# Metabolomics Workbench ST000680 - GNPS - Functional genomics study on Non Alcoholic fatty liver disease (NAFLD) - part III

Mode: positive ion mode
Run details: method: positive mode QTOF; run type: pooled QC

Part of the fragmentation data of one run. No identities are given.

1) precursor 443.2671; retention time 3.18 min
301.1422|5, 309.2097|64,
323.2242|100, 324.2178|4,
341.2255|3, 361.3060|4,
383.2439|32, 383.2725|10,
407.4124|2, 425.2377|6,
443.2663|72

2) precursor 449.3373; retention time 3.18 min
59.0624|16, 59.0834|1,
104.9913|2, 137.0122|3,
315.2461|9, 329.2462|2,
348.2704|2, 367.2805|57,
375.3214|3, 389.2596|34,
449.3408|100

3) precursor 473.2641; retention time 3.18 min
59.0636|13, 220.1775|2,
413.2520|4, 413.2743|3,
455.3467|3, 473.2608|100

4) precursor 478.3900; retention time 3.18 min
59.0604|9, 88.1134|100,
167.9931|20, 193.0875|10,
443.3391|87

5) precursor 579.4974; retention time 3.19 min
301.1393|100, 405.3659|2,
459.1678|2, 521.3593|3,
543.4579|4, 561.4814|22,
579.4979|35

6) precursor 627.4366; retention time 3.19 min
59.0616|3, 219.1671|2,
283.1179|1, 301.1378|5,
349.2667|1, 433.3982|2,
434.3692|12, 610.3818|7,
610.4172|16, 627.4321|100

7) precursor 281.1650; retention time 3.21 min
57.0765|2, 121.0236|5,
122.0318|7, 123.0313|5,
149.0216|66, 150.0270|81,
151.0284|100, 198.1173|2,
205.0877|8, 206.0875|5,
207.0908|23, 245.2337|3,
263.2339|3, 281.1641|39

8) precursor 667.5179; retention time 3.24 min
309.2068|11, 309.2273|1,
323.2260|27, 341.2308|2,
383.2437|3, 607.4939|28,
625.5136|1, 667.5129|100

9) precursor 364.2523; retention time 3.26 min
253.2488|2, 255.2666|3,
323.1162|2, 323.2242|100,
327.2893|3, 329.2620|2,
329.2968|22, 341.2346|4,
346.3126|3, 347.3077|16,
364.2500|6

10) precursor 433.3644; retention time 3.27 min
59.0637|4, 119.0806|8,
135.0837|2, 154.1141|5,
191.1764|1, 234.2043|2,
367.2778|15, 373.2780|3,
373.2930|5, 415.3209|2,
415.3397|3, 415.3654|3,
416.2061|18, 416.2271|9,
433.3657|100

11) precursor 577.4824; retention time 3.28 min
263.1933|2, 265.2068|3,
275.1913|4, 277.2154|3,
279.1520|2, 279.2302|3,
293.2434|3, 405.3795|14,
419.3859|8, 477.3905|5,
513.4653|3, 518.3046|5,
519.3894|4, 523.4325|8,
541.4571|6, 559.4343|3,
559.4714|46, 577.4772|100

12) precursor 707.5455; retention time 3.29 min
71.0609|1, 184.0717|8,
346.2975|4, 363.3185|1,
429.2175|6, 429.2511|23,
647.4903|4, 663.4546|7,
689.3803|14, 689.5045|11,
707.5376|100

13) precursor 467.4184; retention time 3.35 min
59.0631|34, 225.0717|13,
323.2177|14, 363.2112|14,
363.2241|18, 366.2866|14,
407.2407|38, 417.3853|15,
431.3481|18, 431.3938|17,
432.0862|20, 432.3186|13,
435.3051|17, 449.3333|13,
449.3909|22, 449.4091|12,
450.3813|17, 467.4180|100

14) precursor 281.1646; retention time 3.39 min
121.0271|4, 122.0307|5,
123.0395|3, 149.0233|59,
150.0260|91, 151.0281|100,
205.0918|6, 206.0804|3,
206.0945|7, 207.0885|18,
207.1019|3, 281.1662|33

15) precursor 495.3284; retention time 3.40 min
59.0601|1, 183.0621|2,
413.2659|31, 477.2358|3,
477.2471|4, 495.3286|100

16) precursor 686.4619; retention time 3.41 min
149.0236|35, 167.0319|10,
205.0880|10, 279.1604|31,
296.1844|3, 391.2841|100,
408.3081|2

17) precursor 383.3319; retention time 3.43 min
81.0700|1, 88.1148|1,
107.0564|1, 131.0835|1,
157.0999|1, 191.1751|2,
301.1410|28, 323.2257|18,
334.2791|2, 366.3184|11,
383.3300|100

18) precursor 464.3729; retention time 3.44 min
74.0977|25, 88.1119|4,
147.0630|2, 149.0276|6,
178.0948|2, 223.0592|9,
341.0305|9, 429.0775|4,
429.0958|6, 446.4018|2,
447.1163|11, 464.3736|100

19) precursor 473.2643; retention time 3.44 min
59.0633|15, 88.1156|3,
102.1266|3, 301.1426|2,
413.2653|17, 420.4006|3,
438.3836|3, 473.2624|100

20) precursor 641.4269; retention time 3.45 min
203.1340|4, 219.1734|100,
363.2539|8, 363.2865|3,
519.1520|2, 582.3789|3,
624.4031|5, 624.4330|4,
641.4294|98

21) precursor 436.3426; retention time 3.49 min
88.1130|3, 113.1305|1,
149.0211|27, 167.0328|14,
261.0384|5, 279.1553|11,
377.1415|7, 391.2878|50,
401.2884|1, 436.3453|100

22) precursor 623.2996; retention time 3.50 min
59.0645|11, 233.0780|3,
623.3002|100

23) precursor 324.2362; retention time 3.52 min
69.0726|2, 99.0443|1,
109.1061|2, 112.0750|13,
123.1144|5, 146.0638|12,
149.0225|6, 179.1868|3,
186.0948|2, 205.0890|4,
242.2390|1, 264.2685|4,
279.1587|7, 279.1857|2,
289.1801|3, 306.2795|1,
307.2517|3, 324.2342|100

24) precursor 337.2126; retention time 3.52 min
59.0629|100, 279.0902|3,
293.2203|2, 337.2109|63

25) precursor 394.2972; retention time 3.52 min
149.0240|79, 150.0260|46,
151.0293|69, 152.0308|19,
168.0330|3, 169.0399|17,
195.1178|4, 377.3453|20,
394.2990|100

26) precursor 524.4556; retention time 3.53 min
89.0610|2, 132.1404|3,
133.0839|5, 184.0697|33,
283.1816|7, 341.3140|6,
453.4011|13, 471.4062|4,
471.4214|20, 471.4382|4,
489.4285|25, 506.3712|26,
507.4240|89, 507.4450|5,
524.4531|100

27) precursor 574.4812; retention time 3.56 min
135.1205|2, 145.0995|2,
149.0222|29, 205.0851|25,
277.2173|12, 279.1587|62,
279.2300|11, 279.2484|2,
373.3138|3, 459.3341|3,
472.1198|3, 473.3501|3,
475.3762|2, 521.4441|2,
539.4379|12, 556.4475|4,
557.4536|64, 574.4727|100

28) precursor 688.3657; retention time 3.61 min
149.0219|7, 279.1563|9,
280.1641|6, 285.1698|7,
391.2874|9, 392.2854|14,
393.2900|19, 431.2292|24,
465.1744|6, 483.1833|6,
503.3132|9, 511.2570|4,
549.2640|15, 551.2828|39,
671.3417|41, 671.3848|5,
671.5104|9, 688.3641|100

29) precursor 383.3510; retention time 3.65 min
59.0659|2, 67.0569|6,
81.0718|4, 97.1045|2,
107.0859|3, 109.1012|42,
111.1214|3, 127.1099|8,
145.0983|3, 149.1363|3,
157.1011|3, 239.2346|4,
301.1394|100, 323.2196|5,
338.3466|3, 365.3377|11

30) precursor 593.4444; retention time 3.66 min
89.0615|3, 133.0906|6,
277.2059|3, 279.2326|11,
280.2375|13, 297.2473|3,
309.1975|2, 463.3164|4,
551.2399|3, 558.4473|8,
558.4767|3, 575.4652|6,
575.4894|5, 576.3510|8,
576.4996|4, 584.9081|8,
584.9351|11, 593.4368|100

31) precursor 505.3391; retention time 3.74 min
59.0630|12, 89.0622|6,
133.0869|12, 155.0999|4,
177.1097|6, 199.1254|5,
362.2287|13, 371.2388|5,
385.3758|8, 445.1878|3,
459.2771|8, 470.3680|9,
487.4525|7, 488.3719|4,
496.8768|100, 497.3824|3,
503.7976|11, 505.3447|91

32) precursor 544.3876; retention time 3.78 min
59.0634|54, 88.1187|83,
154.1183|92, 177.1246|12,
255.2215|71, 509.3664|100,
509.3855|20, 509.4317|20

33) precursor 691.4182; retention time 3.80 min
301.1405|29, 413.2629|100,
691.4150|37

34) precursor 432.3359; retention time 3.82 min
119.0842|43, 133.0881|6,
135.0781|17, 153.1347|2,
154.1214|2, 159.0618|5,
159.0689|7, 281.1348|13,
355.2874|20, 365.3083|2,
368.3499|8, 383.3034|9,
397.2957|5, 415.2137|100,
415.2537|6, 415.3001|9,
432.3361|66

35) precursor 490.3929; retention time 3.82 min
57.0751|1, 100.1125|29,
121.1034|1, 430.2829|4,
455.3424|5, 455.3693|10,
473.2878|4, 473.3506|3,
490.3903|100

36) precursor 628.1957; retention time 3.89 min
207.0309|6, 223.0628|23,
241.0730|3, 266.9984|17,
281.0504|18, 297.0814|8,
341.0173|17, 355.0693|83,
371.1006|100, 389.1097|3,
429.0887|15, 445.1176|29,
593.1581|9, 611.1656|7,
628.1942|79

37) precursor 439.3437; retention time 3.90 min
88.1100|4, 89.0575|15,
89.0658|6, 125.1282|3,
133.0841|5, 149.0225|19,
239.1648|7, 281.2454|8,
286.1795|12, 351.3120|9,
375.3181|13, 398.2889|100,
407.3847|14, 421.3720|9,
421.4169|37, 422.4041|19,
430.8392|34, 430.8629|17

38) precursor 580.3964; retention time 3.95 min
119.0848|24, 133.0652|3,
184.0736|8, 301.1407|58,
301.1706|4, 302.1421|68,
325.1286|6, 399.1381|3,
429.2964|6, 443.2594|3,
443.2921|4, 519.1677|3,
545.4950|5, 562.4882|10,
562.5067|4, 563.3648|100,
563.4940|7, 580.3991|74

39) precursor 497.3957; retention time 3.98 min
59.0628|14, 184.0685|6,
185.0794|3, 261.0390|2,
377.1176|10, 377.1898|2,
379.2954|2, 415.2677|9,
415.2947|2, 420.3549|1,
437.2814|2, 437.3004|4,
453.2473|9, 462.3892|2,
479.3152|4, 479.3734|4,
480.4264|2, 497.3960|100

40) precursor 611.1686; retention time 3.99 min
59.0597|4, 59.0642|11,
177.0356|24, 185.0195|6,
220.9724|20, 221.0883|14,
223.0597|17, 265.1276|9,
301.1387|40, 355.0692|88,
355.0826|17, 371.0930|90,
400.9811|37, 517.2442|31,
551.2727|32, 593.1633|100,
593.3284|22, 594.2708|44

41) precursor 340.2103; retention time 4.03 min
102.1256|1, 128.0533|23,
152.1509|2, 160.0294|3,
162.0395|4, 323.2136|5,
323.2910|5, 323.3247|1,
340.2133|100

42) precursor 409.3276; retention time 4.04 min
71.0873|4, 113.1294|3,
114.1319|3, 149.0219|82,
150.0257|46, 167.0326|15,
168.0381|11, 261.1479|3,
262.1500|6, 279.1519|4,
279.1665|2, 280.1582|14,
391.2814|8, 392.2870|100,
409.3280|57

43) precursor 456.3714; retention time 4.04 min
57.0707|4, 149.1311|5,
333.3109|24, 347.3387|8,
351.3104|6, 351.3252|44,
379.3327|4, 395.3543|4,
407.3406|4, 407.3549|19,
414.2756|21, 415.2715|100,
421.3367|11, 421.4091|17,
438.3579|4, 439.3404|90,
439.3685|46, 439.4313|11

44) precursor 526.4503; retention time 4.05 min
88.1125|33, 365.1432|11,
413.2566|15, 459.3964|6,
477.3936|16, 491.1168|3,
491.4437|13, 509.4180|29,
526.4454|100

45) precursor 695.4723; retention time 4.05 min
59.0611|3, 219.1720|88,
242.1139|7, 566.3228|4,
579.5241|6, 580.5359|85,
622.3680|9, 635.4832|4,
678.4377|25, 678.4700|11,
678.4932|5, 695.4811|100

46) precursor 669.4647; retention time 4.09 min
59.0626|8, 219.1738|90,
279.0888|7, 279.1507|2,
413.2612|5, 466.2415|2,
596.3598|26, 610.3912|2,
633.4274|2, 652.4740|10,
667.3259|2, 669.4647|100

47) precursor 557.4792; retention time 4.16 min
59.0649|19, 133.0800|34,
167.0804|32, 251.0923|16,
279.0777|55, 301.1475|26,
371.2209|80, 393.2933|30,
413.2686|61, 437.2923|21,
437.4398|63, 465.4154|54,
465.4480|43, 497.3662|100,
504.4341|11, 508.4282|22,
539.4633|54, 540.4297|93

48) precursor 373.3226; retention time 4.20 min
57.0724|6, 59.0653|5,
72.0874|5, 88.1098|6,
101.0643|9, 112.0509|11,
129.0570|41, 130.0523|11,
131.0574|12, 148.0687|16,
245.2305|10, 260.1921|23,
261.1933|21, 263.2358|10,
355.0135|4, 356.1068|59,
356.3305|16, 373.3207|100

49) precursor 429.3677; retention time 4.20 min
59.0629|44, 139.1494|1,
142.0824|2, 165.0824|1,
295.1924|4, 394.3970|2,
412.3374|7, 427.8577|1,
429.3680|100

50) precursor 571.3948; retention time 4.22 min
59.0620|1, 133.0891|1,
293.1909|1, 301.1464|1,
383.3152|2, 383.3355|2,
383.3504|1, 413.2713|17,
490.4636|1, 490.4723|2,
490.4839|1, 508.4973|1,
518.4545|4, 518.4784|2,
536.4554|1, 536.4838|7,
554.4886|11, 571.3987|100

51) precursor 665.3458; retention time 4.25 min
119.0853|12, 131.0916|3,
133.0633|7, 235.1453|7,
237.1652|15, 279.1196|8,
307.1143|7, 411.1797|14,
429.1834|5, 441.1795|5,
443.1413|4, 531.2643|5,
531.2802|4, 545.2445|9,
603.4557|9, 605.4480|2,
607.4597|3, 665.3486|100

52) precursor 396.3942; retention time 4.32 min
59.0642|39, 84.0847|5,
102.1305|5, 118.1223|10,
141.1228|8, 295.1903|3,
396.3905|100

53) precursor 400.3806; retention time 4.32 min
71.0870|3, 88.1119|16,
98.1009|1, 109.0992|1,
116.1055|5, 135.1176|1,
151.1453|2, 191.1757|2,
311.2925|1, 315.2984|5,
325.3027|14, 333.3054|4,
351.3177|4, 382.3083|1,
383.3493|22, 383.3683|6,
400.3787|100

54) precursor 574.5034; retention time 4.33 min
149.0218|50, 149.1339|2,
153.1272|4, 205.0838|43,
279.1578|100, 283.2589|5,
296.1818|5, 325.3049|2,
401.4110|8, 419.4247|18,
437.4308|40, 465.4155|4,
465.4337|16, 521.4592|5,
539.4372|9, 539.4684|11,
557.4733|52, 574.4954|39

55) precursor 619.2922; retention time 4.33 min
515.1692|2, 589.3057|9,
619.2984|100

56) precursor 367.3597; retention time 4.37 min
88.1127|100, 89.1161|32,
279.1534|3, 280.0983|3,
322.3069|5, 322.3222|2,
367.3554|38

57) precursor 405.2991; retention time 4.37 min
57.0729|33, 71.0878|52,
113.1295|7, 127.1473|19,
149.0226|100, 238.9147|23,
261.1485|24, 322.2364|18,
344.8787|23, 346.2772|9,
388.3357|8

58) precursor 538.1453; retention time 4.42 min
207.0328|44, 223.0625|100,
225.0374|6, 281.0505|93,
297.0818|20, 299.0619|16,
299.0759|3, 415.0329|5,
503.0888|6, 503.1177|7,
521.1140|64, 538.1460|66

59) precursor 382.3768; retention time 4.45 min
59.0623|32, 88.1180|2,
102.1332|15, 103.1347|9,
121.0942|1, 323.2277|18,
324.2066|7, 324.3261|7,
340.9671|2, 347.2402|2,
347.3362|5, 365.3227|7,
365.3396|11, 382.3784|100

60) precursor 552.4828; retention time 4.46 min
89.0590|2, 133.0870|5,
177.1054|1, 283.1664|2,
283.1837|4, 341.3569|2,
403.3774|1, 429.3723|1,
476.2208|2, 494.2456|6,
499.4513|15, 511.2879|2,
517.3568|2, 517.4451|2,
517.4654|1, 535.4562|47,
535.5381|2, 552.4817|100

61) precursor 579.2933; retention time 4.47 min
301.1407|100, 544.4824|3,
561.4752|4, 561.4977|3,
562.4839|8, 579.2907|23

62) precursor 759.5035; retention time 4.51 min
177.1288|4, 184.0695|20,
185.0819|2, 219.1723|42,
266.9745|2, 369.1904|2,
391.2828|2, 429.3818|4,
630.3111|2, 695.5345|3,
699.4205|3, 701.4264|4,
724.5374|2, 741.5272|14,
742.4294|3, 742.4780|13,
742.5182|5, 759.4984|100

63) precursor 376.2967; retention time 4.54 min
95.0801|6, 128.9579|8,
256.9692|32, 267.2767|5,
340.2249|18, 341.2501|43,
341.2900|12, 341.3061|43,
359.3046|32, 359.3187|13,
376.2990|100

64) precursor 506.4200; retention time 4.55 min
88.1127|43, 116.1400|3,
265.0535|3, 321.1183|4,
377.0935|6, 377.1762|4,
377.1912|6, 393.3365|4,
404.3562|3, 433.1710|5,
433.2432|2, 433.2638|2,
446.3699|7, 471.2216|4,
489.2056|5, 489.2234|7,
489.3141|27, 506.4156|100

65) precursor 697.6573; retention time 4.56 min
59.0632|3, 184.0672|3,
229.1396|2, 360.3233|100,
419.3447|9, 512.4379|3,
514.4671|3, 582.5450|5,
637.3103|15, 637.4405|10,
638.4375|8, 638.4631|10,
680.4457|14, 680.5267|4,
697.6536|22

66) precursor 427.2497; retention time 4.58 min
59.0715|3, 149.0235|1,
164.9848|14, 179.0025|21,
180.9753|2, 194.9997|4,
247.0613|14, 261.0776|6,
363.3298|1, 390.9250|5,
409.3816|4, 410.4060|3,
427.2487|100

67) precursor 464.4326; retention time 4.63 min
74.0982|40, 85.1048|3,
89.0630|10, 177.1185|5,
180.9997|7, 195.1246|17,
249.0573|13, 417.3167|4,
419.3186|6, 429.2437|26,
429.2586|45, 447.2503|8,
447.3458|4, 447.4034|100,
464.4262|66

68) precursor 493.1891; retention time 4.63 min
102.1259|8, 103.0859|3,
103.1332|2, 147.0159|1,
159.0786|3, 223.0464|14,
223.0589|7, 305.0297|4,
335.1802|1, 368.8694|5,
386.1158|1, 433.1550|6,
493.1876|100

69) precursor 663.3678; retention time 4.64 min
184.0724|13, 185.0779|5,
186.0709|2, 186.0878|1,
489.0657|4, 495.2654|4,
605.3013|2, 627.4199|1,
663.3661|100

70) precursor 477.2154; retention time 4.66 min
57.0730|2, 59.0615|3,
205.0362|4, 213.1672|2,
215.1402|5, 223.0519|10,
271.2053|12, 279.1159|22,
297.1276|4, 305.0308|9,
335.1761|41, 361.0933|29,
417.1574|100, 421.1801|2,
435.1730|4, 477.2091|3

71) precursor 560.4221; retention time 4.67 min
88.1128|56, 88.1189|20,
185.0792|15, 383.3083|21,
525.4224|100

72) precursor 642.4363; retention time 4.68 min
456.1289|2, 511.1858|2,
512.1896|7, 513.1951|11,
568.2516|4, 569.2595|11,
624.3162|5, 625.3196|100,
625.4059|6, 642.4403|4

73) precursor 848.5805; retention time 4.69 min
184.0731|15, 621.3171|2,
813.5648|2, 830.5677|79,
848.5797|100

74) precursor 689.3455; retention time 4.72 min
69.0477|11, 184.0748|3,
621.3107|5, 628.3102|4,
629.2870|1, 629.3218|12,
629.3427|6, 647.2924|3,
648.3162|1, 672.5118|3,
689.3443|100
